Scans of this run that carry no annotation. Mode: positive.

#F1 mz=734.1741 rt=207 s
strong (50-100%) | 408.0529
medium (15-50%) | 348.0862,409.0569
weak (0-15%) | 349.0903,374.0662,375.0706,390.0436,391.0452,410.0531,552.0957,553.0994,732.1577,734.1721

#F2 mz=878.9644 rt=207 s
strong (50-100%) | 536.1183,698.1708
medium (15-50%) | 183.1484,211.1435,249.1592,260.1956,375.2215,537.1160,699.1760,740.8897,741.3924,741.8909,860.2265,878.9612

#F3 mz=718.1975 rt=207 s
strong (50-100%) | 392.0759,536.1183,718.1976
medium (15-50%) | 374.0654,537.1204
weak (0-15%) | 120.0797,129.1006,136.0739,348.0789,375.0673,393.0826,518.1124,538.1194,716.1813

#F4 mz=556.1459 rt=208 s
strong (50-100%) | 348.0861,392.0763
medium (15-50%) | 374.0651,393.0796,556.1432
weak (0-15%) | 120.0817,147.1158,201.1241,207.1158,349.0903,350.0879,375.0684,394.0805,554.1288

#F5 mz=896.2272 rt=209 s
strong (50-100%) | 390.0426,534.0848,714.1473,896.2264
medium (15-50%) | 391.0450,408.0530,552.0942,715.1509
weak (0-15%) | 374.0654,409.0552,535.0869,553.0972,716.1510,894.2119

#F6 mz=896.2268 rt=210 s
strong (50-100%) | 390.0430,714.1507
medium (15-50%) | 391.0461,408.0536,534.0854,552.0961,715.1506,896.2289
weak (0-15%) | 392.0437,409.0567,535.0873,553.0956,716.1520,894.2120

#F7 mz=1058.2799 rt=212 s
strong (50-100%) | 408.0536,552.0955,714.1479,1058.2754
medium (15-50%) | 390.0419,409.0547,553.0979,696.1390,715.1557,716.1501,876.1998
weak (0-15%) | 374.0667,877.2023,1056.2651

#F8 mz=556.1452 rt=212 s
strong (50-100%) | 348.0861,392.0771
medium (15-50%) | 349.0898,374.0666,393.0811,556.1454
weak (0-15%) | 86.0978,130.0869,181.0980,196.1508,213.1570,251.1046,375.0679,394.0759

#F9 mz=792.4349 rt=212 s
strong (50-100%) | 185.1632
medium (15-50%) | 110.0729,129.1017,136.0759,213.1582,228.1356,244.0934,317.2193,327.2018,658.4103,686.3532,687.3619,792.4352
weak (0-15%) | 185.0560

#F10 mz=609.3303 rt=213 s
strong (50-100%) | 217.1174
medium (15-50%) | 136.0760,157.1365,159.0943,374.0643,605.2651
weak (0-15%) | 102.0571,120.0787,129.1066,200.1393,215.1369,218.1222,343.1599,552.0917

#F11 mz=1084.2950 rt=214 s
strong (50-100%) | 714.1473,1084.2947
medium (15-50%) | 390.0406,408.0532,534.0867,552.0909,715.1545,876.2006,877.2043
weak (0-15%) | 716.1537,878.1970,894.2092,1038.2443,1039.2668

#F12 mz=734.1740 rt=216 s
strong (50-100%) | 390.0423
medium (15-50%) | 391.0452,408.0523,534.0847,552.0950,734.1735
weak (0-15%) | 348.0863,349.0891,374.0656,392.0432,409.0559,474.0637,535.0870,553.0975

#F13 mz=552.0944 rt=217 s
strong (50-100%) | 348.0862,374.0657,392.0759
medium (15-50%) | 136.0750,390.0430,552.0919
weak (0-15%) | 213.1204,349.0902,375.0642,375.1395,391.0449,408.0514,494.1086,536.1211

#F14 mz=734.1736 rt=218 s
strong (50-100%) | 390.0425,408.0526
medium (15-50%) | 348.0862,374.0648,391.0455,409.0562,534.0848,552.0943,734.1727
weak (0-15%) | 349.0886,375.0678,392.0439,410.0531,553.0986

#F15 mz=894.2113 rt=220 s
strong (50-100%) | 390.0423,552.0953,714.1475,894.2108
medium (15-50%) | 553.0985,715.1504
weak (0-15%) | 374.0657,391.0470,408.0522,534.0850,554.0966,696.1370,716.1516,876.2002

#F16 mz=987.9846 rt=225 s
strong (50-100%) | 173.1277,201.1227,272.1712,987.9822
medium (15-50%) | 175.1181,229.1210,314.2068,403.2126,429.2341,530.2786,531.2715,646.3029,731.3506,887.4371

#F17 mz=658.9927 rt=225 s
strong (50-100%) | 173.1274
medium (15-50%) | 86.0971,136.0769,201.1229,226.0841,229.1188,255.1470,272.1721,312.1551,403.2114,531.2707,646.2961,647.3043
weak (0-15%) | 175.1193

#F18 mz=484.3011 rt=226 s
strong (50-100%) | 484.3012
medium (15-50%) | 110.0720,156.0757,438.2947
weak (0-15%) | 95.0505,120.0813,211.1346,420.2847,421.2827,423.2820,439.2970,440.3086,466.2937,482.2914

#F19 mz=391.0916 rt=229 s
strong (50-100%) | 137.0589,374.0652
medium (15-50%) | 201.0551,217.0483,265.0877,293.0784,307.0953,325.1103,375.0684,391.0915
weak (0-15%) | 173.1316,199.1475,207.0655,353.2477

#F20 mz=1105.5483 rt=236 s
strong (50-100%) | 518.3067,1105.5410
medium (15-50%) | 173.1285,201.1232,429.2297,519.3110,530.2816,599.3027,619.3588,620.3542,747.4225,862.4506,863.4533
weak (0-15%) | 1097.0330

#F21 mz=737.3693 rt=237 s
strong (50-100%) | 173.1260,201.1249,518.3057
medium (15-50%) | 120.0820,132.1037,215.1395,237.1274,246.1145,263.1321,270.1043,501.2687,619.3577,620.3615,622.0248

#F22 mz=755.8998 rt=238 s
strong (50-100%) | 228.1353,299.1714,348.0868
medium (15-50%) | 227.1047,300.1783,356.1408,455.2140
weak (0-15%) | 110.0705,129.1026,136.0764,186.0840,239.1116,404.1914,550.2795

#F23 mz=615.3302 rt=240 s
strong (50-100%) | 535.3738
medium (15-50%) | 517.3652,536.3769
weak (0-15%) | 86.0935,120.0796,130.0870,143.1181,277.1163,353.2493,388.2816,454.3257,499.3486,518.3692,537.3834

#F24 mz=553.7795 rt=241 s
strong (50-100%) | 187.1448
medium (15-50%) | 110.0713,136.0771,213.1630,215.1406,249.0984,249.1215,374.1807
weak (0-15%) | 209.1022,243.1343,277.1122,338.1598,390.0450,552.0930

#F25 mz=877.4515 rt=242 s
strong (50-100%) | 279.1334,629.3280
medium (15-50%) | 323.2064,351.2033,630.3307
weak (0-15%) | 252.1355,280.1386,285.1343,352.2082,390.0431,631.3515,700.2648,742.4117,799.3406

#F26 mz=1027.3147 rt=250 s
strong (50-100%) | 406.2947
medium (15-50%) | 407.2980
weak (0-15%) | 129.1005,136.0743,245.1133,344.1814,388.2899,408.3041,622.0264

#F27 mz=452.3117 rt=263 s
strong (50-100%) | 452.3084
medium (15-50%) | 110.0719,406.3046,407.3082
weak (0-15%) | 95.0614,139.0487,145.1033,156.0778,157.0813,180.0927,187.1493,250.0889,432.3046,433.3107

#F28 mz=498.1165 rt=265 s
strong (50-100%) | 347.0776,348.0861,498.1159
medium (15-50%) | 349.0932,397.2818
weak (0-15%) | 119.0851,159.1209,161.1333,211.1277,320.0706,353.2481,396.2887,398.2829,399.2879

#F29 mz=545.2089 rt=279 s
strong (50-100%) | 411.2231,429.2314,527.1972,543.1918
medium (15-50%) | 427.2173,430.2346,445.2230,447.2398,463.2414,465.2474,509.1900,525.1837,528.2003,545.2052

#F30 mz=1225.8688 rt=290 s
strong (50-100%) | 355.2629,373.2736
medium (15-50%) | 356.2641,374.2743
weak (0-15%) | 86.0989,337.2474,343.2636,357.2736,359.2569,391.2840,392.3044,412.3064,431.2775,817.5781

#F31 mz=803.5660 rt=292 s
strong (50-100%) | 341.2466
medium (15-50%) | 342.2507,359.2584
weak (0-15%) | 323.2354,343.2558,355.2609,360.2607,373.2747,377.2684,412.3049

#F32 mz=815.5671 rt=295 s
strong (50-100%) | 353.2469,355.2633,371.2580
medium (15-50%) | 354.2527,356.2638,372.2597,373.2728,389.2716,390.2737,407.2783
weak (0-15%) | 335.2399,337.2481,343.2627,359.3312

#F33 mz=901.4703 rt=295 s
strong (50-100%) | 201.1242,229.1205,344.1452,729.3669
medium (15-50%) | 261.1600,376.1841,395.2539,397.2657,429.2514,457.2246,543.1975,604.3005,730.3746,842.4581

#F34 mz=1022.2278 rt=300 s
strong (50-100%) | 355.2631,373.2731,391.2836
medium (15-50%) | 356.2665,374.2778,392.2879
weak (0-15%) | 159.1162,319.2412,337.2517,338.2605,357.2689,375.2781,817.5799,818.5824

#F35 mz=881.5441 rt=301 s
strong (50-100%) | 355.2628,357.2784
medium (15-50%) | 358.2816,373.2728,391.2840
weak (0-15%) | 215.1784,247.1714,337.2524,339.2694,356.2667,359.2827,374.2781,375.2895,392.2857

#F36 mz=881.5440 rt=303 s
strong (50-100%) | 355.2606,357.2780
medium (15-50%) | 337.2540,343.2630,356.2694,358.2857,373.2734,391.2819,409.1637
weak (0-15%) | 136.0776,325.2550,371.2582,374.2780,472.3008

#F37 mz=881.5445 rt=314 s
strong (50-100%) | 355.2626,357.2785,373.2730
medium (15-50%) | 356.2659,358.2806,374.2775,409.1615
weak (0-15%) | 195.1370,215.1778,337.2515,339.2687,375.2819,387.1806,391.2804

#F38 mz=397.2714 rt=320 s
strong (50-100%) | 397.2707
weak (0-15%) | 84.0810,93.0695,109.1027,135.0790,143.0875,151.0811,151.1081,161.1313,169.0995,185.1283,190.9566,263.1861,395.2861

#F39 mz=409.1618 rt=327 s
strong (50-100%) | 130.0656,300.1713,409.1596
medium (15-50%) | 107.0830,357.2757
weak (0-15%) | 119.0849,172.0790,198.1274,211.1501,259.1729,275.2008,355.2568,406.3318,407.3373

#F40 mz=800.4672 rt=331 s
strong (50-100%) | 409.1618
medium (15-50%) | 410.1644,413.2648,414.2956
weak (0-15%) | 120.0817,129.1024,411.1635,411.2475,415.3098,432.3151,466.2123

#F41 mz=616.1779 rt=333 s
strong (50-100%) | 616.1775
medium (15-50%) | 557.1642,558.1681
weak (0-15%) | 185.1344,497.2958,498.1540,555.1668,556.1681,559.1647,577.2637,614.1810

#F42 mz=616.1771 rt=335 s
strong (50-100%) | 616.1749
medium (15-50%) | 557.1645,558.1682
weak (0-15%) | 203.1778,358.2789,498.1534,499.1624,543.1432,544.1523,555.1695,558.2599,559.1596,613.3799,614.1812

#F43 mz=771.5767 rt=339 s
strong (50-100%) | 343.2634
medium (15-50%) | 309.2563,325.2512,344.2639,355.2637,357.2787,373.2730
weak (0-15%) | 310.2594,337.2547,356.2643,358.2836,361.2693,374.2771,391.2809

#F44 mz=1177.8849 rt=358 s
strong (50-100%) | 357.2792,358.2818
medium (15-50%) | 375.2889,785.5919,786.5947
weak (0-15%) | 321.2573,339.2681,340.2716,359.2846,376.2923,393.2993,767.5807,768.5850,787.5980

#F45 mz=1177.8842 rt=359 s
strong (50-100%) | 357.2789
medium (15-50%) | 358.2817,375.2888,785.5914
weak (0-15%) | 339.2681,340.2714,359.2852,376.2925,393.2995,767.5810,768.5854,786.5947,787.5977

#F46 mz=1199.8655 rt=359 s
strong (50-100%) | 415.2812
medium (15-50%) | 416.2847,433.2917,807.5724
weak (0-15%) | 413.2657,417.2883,434.2950,808.5756,809.5791

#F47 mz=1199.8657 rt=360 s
strong (50-100%) | 415.2813
medium (15-50%) | 416.2849,433.2916,807.5728
weak (0-15%) | 413.2654,417.2868,434.2952,808.5760,809.5784

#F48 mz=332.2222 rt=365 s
strong (50-100%) | 208.0951
medium (15-50%) | 149.0622,166.0503
weak (0-15%) | 91.0566,105.0322,117.0672,139.0970,169.0268,170.0784,173.0601,179.0882,208.1309,209.1003,313.1867

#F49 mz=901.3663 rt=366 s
strong (50-100%) | 901.3682
medium (15-50%) | 129.1022,625.2451
weak (0-15%) | 136.0764,157.1328,159.0969,186.0845,197.1255,262.1238,453.1735,471.1927,479.3523,557.2108,711.2922

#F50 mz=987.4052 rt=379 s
strong (50-100%) | 987.4060
weak (0-15%) | 110.0771,159.0907,367.1303,453.1721,495.3408,539.2051,557.2231,625.2466,626.2558,644.2571,711.2844,712.2813,729.2843

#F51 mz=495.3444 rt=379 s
strong (50-100%) | 495.3454
weak (0-15%) | 105.0645,133.1051,147.1167,175.1481,178.0868,184.0648,203.0844,207.1340,211.1517,215.1833,247.1495,283.2162,394.2926

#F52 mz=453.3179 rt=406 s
strong (50-100%) | 453.3176
medium (15-50%) | 145.0989,166.0510,388.2846
weak (0-15%) | 121.0963,133.1002,149.0249,156.0736,161.1348,173.0945,201.1623,342.2729,361.2727,389.2819

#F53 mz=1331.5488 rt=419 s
strong (50-100%) | 1331.5507
medium (15-50%) | 155.0710
weak (0-15%) | 241.1107,328.1404,345.1538,414.1834,431.1916,432.2040,453.1679,481.3308,518.2267,625.2448,711.2953,797.3184

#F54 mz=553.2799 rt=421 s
strong (50-100%) | 553.2810
weak (0-15%) | 144.0661,223.0644,453.2665,465.2323,466.2866,481.2599,509.2577,510.2664,525.2952,526.2896,527.2991,535.2793,551.3539

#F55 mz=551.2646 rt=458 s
strong (50-100%) | 551.2648
weak (0-15%) | 435.2154,451.2450,452.2502,463.2129,508.2438,509.2516,510.2525,522.2236,523.2721,524.2856,531.2957,532.2975,533.2963

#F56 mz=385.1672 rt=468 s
strong (50-100%) | 140.9842,167.0004,189.0070,191.0020
medium (15-50%) | 142.9797,153.9928,171.0033,177.0221,181.0176,186.9911,197.0127,201.0040,207.0325,209.0113

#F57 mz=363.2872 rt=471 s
strong (50-100%) | 140.9849,166.9980,174.9892,183.0305,209.0100
medium (15-50%) | 142.9800,143.0000,149.0110,155.0009,163.0054,168.9913,189.0044,201.0086,343.1946

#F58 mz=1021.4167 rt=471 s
strong (50-100%) | 1021.4164
medium (15-50%) | 367.1398
weak (0-15%) | 155.0671,241.1110,327.1410,345.1651,453.1763,471.1895,539.2053,625.2388,626.2803,643.2614,797.3361,883.3603

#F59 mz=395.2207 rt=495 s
strong (50-100%) | 174.9898,189.0050
medium (15-50%) | 116.9737,131.0006,148.9613,158.9959,161.0116,170.9977,173.0095,176.9876,177.0049,199.0277,203.0214,367.2007

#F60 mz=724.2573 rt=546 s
strong (50-100%) | 683.2341,685.2310
medium (15-50%) | 684.2350,686.2330
weak (0-15%) | 101.0717,184.8925,351.0446,359.0540,627.1732,667.1987

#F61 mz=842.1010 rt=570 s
strong (50-100%) | 389.2501,447.2913,505.3351,737.5109
medium (15-50%) | 117.0934,175.1389,233.1774,506.3359,563.3713,564.3763,621.4265,679.4638,738.4944,795.5425

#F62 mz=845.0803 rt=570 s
strong (50-100%) | 845.0807
medium (15-50%) | 233.1711,447.2908,563.3791,621.4211
weak (0-15%) | 117.0929,175.1344,389.2523,505.3319,506.3495,564.3765,679.4534,737.4954,738.5142

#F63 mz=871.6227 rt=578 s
strong (50-100%) | 115.0757,117.0922,233.1728,389.2520,447.2915,505.3357,621.4163,680.4703
medium (15-50%) | 175.1360,215.1607,563.3754,679.4604,737.5233,795.5472

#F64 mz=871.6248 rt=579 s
strong (50-100%) | 157.1233,175.1315,389.2539,447.2994,505.3353,563.3790,621.4178,679.4560,737.5063
medium (15-50%) | 117.0923,233.1714,564.3774,795.5473,853.5836

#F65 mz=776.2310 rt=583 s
strong (50-100%) | 223.0643,355.0683,359.0287
medium (15-50%) | 225.0414,285.0089,299.0629,356.0716,357.0653,360.0268,371.1001,429.0891
weak (0-15%) | 281.0520,297.0829,372.1055

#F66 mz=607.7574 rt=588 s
strong (50-100%) | 447.2940,505.3421
medium (15-50%) | 107.0914,117.0899,313.2065,366.9835,389.2524,409.7750,448.2894,466.3030,503.3202,506.3479,526.3513,563.3774

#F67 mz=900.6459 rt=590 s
strong (50-100%) | 117.0922,175.1334,233.1786,389.2510,447.2948,505.3345,563.3752,621.4213,622.4250,679.4578,737.4993,738.5026
medium (15-50%) | 157.1206,795.5424

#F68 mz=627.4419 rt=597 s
strong (50-100%) | 389.2462,447.2874,505.3375,563.3693,621.4214,624.0366,625.4757
medium (15-50%) | 117.0940,190.9004,313.1982,380.2461,564.3789,574.3987,622.4183

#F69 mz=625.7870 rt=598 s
strong (50-100%) | 623.0359
medium (15-50%) | 389.2474,447.2908,622.0297
weak (0-15%) | 393.9722,409.2750,438.2920,505.3308,540.0092,541.0065,563.3748,621.4160,623.4568,624.0314

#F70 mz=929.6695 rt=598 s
strong (50-100%) | 175.1317,233.1721,389.2468,447.2902,505.3335,621.4235,679.4570,737.5001,795.5435,853.5715
medium (15-50%) | 176.1397,429.2787,563.3828,622.4103

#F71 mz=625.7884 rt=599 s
strong (50-100%) | 623.0306
medium (15-50%) | 621.4230,622.0321,624.0350
weak (0-15%) | 117.0910,313.1923,389.2474,447.2914,503.3195,505.3366,506.3364,540.0060,541.0142,563.3719

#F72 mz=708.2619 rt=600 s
strong (50-100%) | 667.2366,669.2312
medium (15-50%) | 668.2372,670.2318
weak (0-15%) | 333.0700,383.0830,433.1188,651.2108,667.7412,668.7408,671.2184,685.2571,687.2438,708.2563

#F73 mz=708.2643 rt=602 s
strong (50-100%) | 667.2387
medium (15-50%) | 668.2365,669.2350,670.2315
weak (0-15%) | 387.1920,433.1122,651.2086,652.2190,653.2041,667.7421,668.7434,685.2435,687.2515,708.2613

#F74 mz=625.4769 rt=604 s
strong (50-100%) | 622.0294,623.0309
weak (0-15%) | 332.2350,393.9654,413.9797,415.9721,475.9941,477.9950,540.0063,541.0102,558.0211,623.0972,623.4651,625.4799

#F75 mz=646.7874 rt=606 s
strong (50-100%) | 331.2123,447.2896,505.3356,563.3775,621.4122
medium (15-50%) | 175.1340,233.1699,313.1980,389.2564,448.3041,467.3116,506.3269,622.4295,644.4915

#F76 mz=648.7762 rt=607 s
strong (50-100%) | 648.7747
medium (15-50%) | 331.2084,380.2495,389.2527,447.2891,505.3337,563.3717,621.4249
weak (0-15%) | 87.0425,175.1310,429.2806,467.3116,506.3452,525.3458

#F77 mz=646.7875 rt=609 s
strong (50-100%) | 389.2530,447.2899,496.3341,505.3344,621.4150
medium (15-50%) | 117.0924,175.1310,331.2064,380.2502,409.2647,506.3360,561.3693,563.3756,622.4235

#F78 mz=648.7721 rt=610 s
strong (50-100%) | 648.7747
medium (15-50%) | 371.2424,380.2430,389.2482,409.7674,447.2935,467.3077,467.7997,505.3303,525.3502,525.8565,563.3687,621.4047
weak (0-15%) | 575.3872

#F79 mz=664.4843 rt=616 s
strong (50-100%) | 447.2930,505.3337,563.3770
medium (15-50%) | 117.0912,136.0608,175.1344,389.2539,409.2713,438.2922,448.3018,496.3271,506.3396,525.3412,621.4202

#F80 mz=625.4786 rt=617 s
strong (50-100%) | 622.0296,623.0312,625.4789
medium (15-50%) | 540.0071
weak (0-15%) | 288.9260,289.9426,331.9457,413.9707,415.9718,455.9864,475.9929,477.0104,477.9924,541.0055

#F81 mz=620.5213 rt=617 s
strong (50-100%) | 540.0051
medium (15-50%) | 393.9673,476.0011,477.9896,558.0165
weak (0-15%) | 245.9367,269.9360,287.9531,331.9546,413.9783,415.9685,455.9863,457.9855,540.9988

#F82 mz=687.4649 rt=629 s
strong (50-100%) | 687.4676
medium (15-50%) | 438.2881,447.2920,467.3074,621.4167,679.4615
weak (0-15%) | 190.8986,380.2468,438.7868,496.3307,505.3342,563.3759,622.4254,680.4578

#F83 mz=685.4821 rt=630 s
strong (50-100%) | 380.2476,389.2497,447.2948,505.3350,621.4185,679.4564
medium (15-50%) | 117.0924,175.1356,371.2374,409.2736,438.2921,467.3080,563.3768,622.4217

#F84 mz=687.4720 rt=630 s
strong (50-100%) | 687.4740
medium (15-50%) | 233.1741,380.2450,389.2483,447.2992,467.3069,467.8086,496.3327,505.3405,525.3479,525.8475,563.3701,621.4149,679.4623

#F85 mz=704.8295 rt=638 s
strong (50-100%) | 389.2543,438.2888,447.2971,505.3339,621.4219,679.4619
medium (15-50%) | 157.1225,175.1316,380.7430,429.2832,467.3117,525.3514,563.3785,680.4704

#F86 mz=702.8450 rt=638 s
strong (50-100%) | 117.0920,389.2538,447.2878,467.3089,505.3387,563.3784,621.4123,679.4562
medium (15-50%) | 175.1346,233.1775,351.2243,429.2832,438.2881,506.3451

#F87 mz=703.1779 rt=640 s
strong (50-100%) | 117.0888,371.2420,389.2534,447.2907,563.3754,621.4185,679.4637
medium (15-50%) | 175.1339,390.2489,409.2698,438.2890,467.3070,505.3340,564.3713

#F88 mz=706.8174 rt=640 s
strong (50-100%) | 706.8173
medium (15-50%) | 313.1950,389.2523,409.2640,438.2904,447.2975,496.3279,496.8356,505.3427,551.3285,563.3765,621.4227,663.4614,679.4740

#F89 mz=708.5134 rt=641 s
strong (50-100%) | 495.2599,551.3241,607.3876,706.1448,706.4841,706.8178
medium (15-50%) | 552.3308,608.3946,663.4543,664.4490
weak (0-15%) | 158.0159,439.2026,496.2628,665.4663

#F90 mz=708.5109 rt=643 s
strong (50-100%) | 495.2661,551.3281,607.3907,663.4511
medium (15-50%) | 439.2015,496.2698,552.3320,608.3958,664.4543,706.1448,706.4836,706.8153
weak (0-15%) | 497.2678,609.3961

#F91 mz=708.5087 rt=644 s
strong (50-100%) | 495.2668,551.3266,607.3915,663.4523
medium (15-50%) | 439.2052,496.2708,552.3325,608.3954,664.4578,706.4814,706.8145
weak (0-15%) | 553.3355,609.3978,706.1514

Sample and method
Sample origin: Mus musculus
Acquired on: impact
Material: caecum tissue
Method: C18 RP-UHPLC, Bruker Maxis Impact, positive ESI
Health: healthy
Extract: methanol-water (1:1)
Study: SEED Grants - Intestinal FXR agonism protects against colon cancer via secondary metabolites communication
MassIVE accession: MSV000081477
